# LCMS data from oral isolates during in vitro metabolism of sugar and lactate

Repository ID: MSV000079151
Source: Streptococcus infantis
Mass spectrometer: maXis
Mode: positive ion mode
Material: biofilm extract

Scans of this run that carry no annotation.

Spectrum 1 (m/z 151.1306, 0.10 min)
ProductMz	Abundance
151.1303	14
136.1058	15
135.1040	100
134.0961	49

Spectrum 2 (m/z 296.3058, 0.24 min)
ProductMz	Abundance
296.3038	100
275.2599	10
266.2619	21
258.2433	10
256.9050	10
240.9431	13
184.9272	10
158.9312	13
118.9414	11
91.0539	12

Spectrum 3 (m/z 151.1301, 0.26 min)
ProductMz	Abundance
151.1290	27
139.0154	4
137.1146	4
136.1057	14
135.1028	100
135.0276	10
134.0958	41
120.0792	11
110.0352	8
106.0636	4

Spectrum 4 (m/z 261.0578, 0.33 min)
ProductMz	Abundance
261.0584	100
259.0390	21
229.0300	23
207.0581	16
203.1504	14
197.9140	16
181.0184	14
169.0062	14
154.9862	13
118.0099	13

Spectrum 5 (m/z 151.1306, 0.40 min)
ProductMz	Abundance
151.1320	15
136.1066	14
136.0140	10
135.1032	100
134.0957	36
122.0987	5
120.0777	17
110.0366	8
108.0775	5
94.0619	7

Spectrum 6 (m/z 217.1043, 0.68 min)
ProductMz	Abundance
217.1048	100
177.0480	9
177.0003	12
174.9869	11
169.9156	13
157.9687	8
149.0069	10
146.9997	8
128.9546	14
92.0098	14

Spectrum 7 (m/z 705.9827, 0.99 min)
ProductMz	Abundance
705.9787	10
651.8799	10
645.0138	13
644.0659	10
644.0101	100
582.0375	10
533.7891	9
485.4022	14
421.5025	11
195.1073	11

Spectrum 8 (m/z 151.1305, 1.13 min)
ProductMz	Abundance
151.1292	26
149.1259	9
136.1082	12
135.1027	100
134.9428	8
134.0958	25
132.0024	13
120.0868	12
111.0070	15
94.0677	8

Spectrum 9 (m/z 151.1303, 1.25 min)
ProductMz	Abundance
151.1287	54
136.1055	37
135.1034	100
134.1221	9
134.0940	56
129.0178	9
128.0926	9
128.0183	9
122.0996	13
120.0822	13

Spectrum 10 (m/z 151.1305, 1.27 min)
ProductMz	Abundance
151.1298	22
136.1056	24
135.1031	100
134.0949	53
132.0015	19
120.0793	8
119.0847	10
110.0060	10
107.0701	9
105.0328	8

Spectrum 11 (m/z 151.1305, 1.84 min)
ProductMz	Abundance
135.1031	100
134.9369	8
134.0939	42
132.0022	12
122.0589	8
120.0783	27
116.9894	7
105.0716	7
94.0735	9
89.9426	8

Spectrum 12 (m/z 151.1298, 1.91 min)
ProductMz	Abundance
151.1309	20
137.1072	7
136.1078	20
135.1039	100
134.0957	8
132.0763	8
128.0183	7
121.0846	10
120.0809	25
118.0596	8

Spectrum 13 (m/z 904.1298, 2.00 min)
ProductMz	Abundance
807.8802	6
645.0132	27
644.0085	100
592.5084	6
442.9758	5
394.9543	7
383.4583	9
367.9666	6
284.0989	6
283.1056	19

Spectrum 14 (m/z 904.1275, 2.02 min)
ProductMz	Abundance
646.0145	8
645.0137	18
644.0085	100
630.4680	8
578.9927	7
564.4266	7
563.1035	10
526.4620	8
284.1064	15
283.1059	21

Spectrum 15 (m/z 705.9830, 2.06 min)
ProductMz	Abundance
645.0107	20
644.0109	100
611.9364	19
581.9975	19
417.1418	15
369.0515	16
348.9842	13
335.8519	18
333.0457	16
322.0100	14

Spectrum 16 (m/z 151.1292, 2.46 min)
ProductMz	Abundance
151.1303	30
136.1064	10
135.1037	100
134.0951	38
133.0869	8
132.0018	12
122.0985	14
122.0170	8
120.0804	10
110.9789	9

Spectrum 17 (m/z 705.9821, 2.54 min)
ProductMz	Abundance
646.0229	11
645.0108	15
644.0072	100
631.1631	8
620.8209	10
564.2709	11
509.5446	10
374.1082	11
285.9491	9
179.0744	11

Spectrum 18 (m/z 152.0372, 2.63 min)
ProductMz	Abundance
150.1267	100
137.0397	7
136.1043	23
135.1036	45
134.9416	8
134.0959	13
132.0007	8
121.0824	7
120.0799	21
113.9569	7

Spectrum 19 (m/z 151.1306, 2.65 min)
ProductMz	Abundance
151.1290	49
140.0475	13
136.1076	10
135.1026	100
134.0955	46
132.0015	25
120.0788	18
107.0725	10
93.0667	9
81.0570	9

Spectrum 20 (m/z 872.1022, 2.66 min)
ProductMz	Abundance
823.8487	7
646.0136	6
645.0148	27
644.0120	100
622.0291	9
412.8889	7
358.9366	7
252.0829	7
251.9529	7
251.0792	28

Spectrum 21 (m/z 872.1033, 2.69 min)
ProductMz	Abundance
724.5270	19
706.5914	13
674.4044	17
645.0123	19
644.0113	100
609.8510	14
589.4556	14
519.8480	13
502.9573	15
251.0827	24

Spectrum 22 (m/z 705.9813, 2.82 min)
ProductMz	Abundance
705.9813	14
670.0083	11
646.0017	14
645.0078	19
644.0118	100
551.0739	13
406.8613	12
361.0475	13
325.0352	15
228.9975	14

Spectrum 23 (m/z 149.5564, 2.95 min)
ProductMz	Abundance
136.1048	9
135.1029	100
134.0962	50
132.0043	11
130.9989	9
130.0644	10
122.0172	9
107.0742	9
104.0074	10
94.0639	7

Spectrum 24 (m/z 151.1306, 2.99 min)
ProductMz	Abundance
151.1307	20
136.1056	19
135.1032	100
134.9440	10
134.0973	17
133.0479	11
132.0049	14
121.0869	10
120.0824	25
105.0553	9

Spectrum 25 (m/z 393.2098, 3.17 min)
ProductMz	Abundance
393.2087	100
362.1185	16
357.2645	16
349.0043	23
329.0951	15
329.0121	20
313.0979	15
293.0977	17
255.0011	14
217.9809	17

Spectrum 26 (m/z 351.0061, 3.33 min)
ProductMz	Abundance
348.1038	18
330.0815	18
329.0783	100
327.0838	16
312.0850	18
311.0654	38
303.1168	17
285.0871	17
281.0613	19
267.0820	19

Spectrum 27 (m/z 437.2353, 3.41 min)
ProductMz	Abundance
437.2325	100
427.5224	20
394.9545	14
388.0945	17
367.1960	13
361.3047	14
272.1464	14
256.9690	16
163.0011	17
142.9595	15

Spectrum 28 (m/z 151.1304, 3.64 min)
ProductMz	Abundance
151.1286	30
139.9133	10
136.1082	9
135.1034	100
134.0968	38
122.0963	8
121.0851	11
120.0802	15
108.0733	9
95.0703	10

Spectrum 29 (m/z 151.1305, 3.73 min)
ProductMz	Abundance
151.1292	31
143.0737	10
137.0350	10
136.1039	34
135.1034	100
134.0957	68
132.0034	9
120.0821	15
107.0783	11
106.0654	10

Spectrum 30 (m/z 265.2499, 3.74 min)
ProductMz	Abundance
245.1299	54
242.1061	100
239.0439	46
199.0580	50
191.0202	48
170.0090	44
165.0170	47
163.0467	46
162.9451	51
146.9972	73
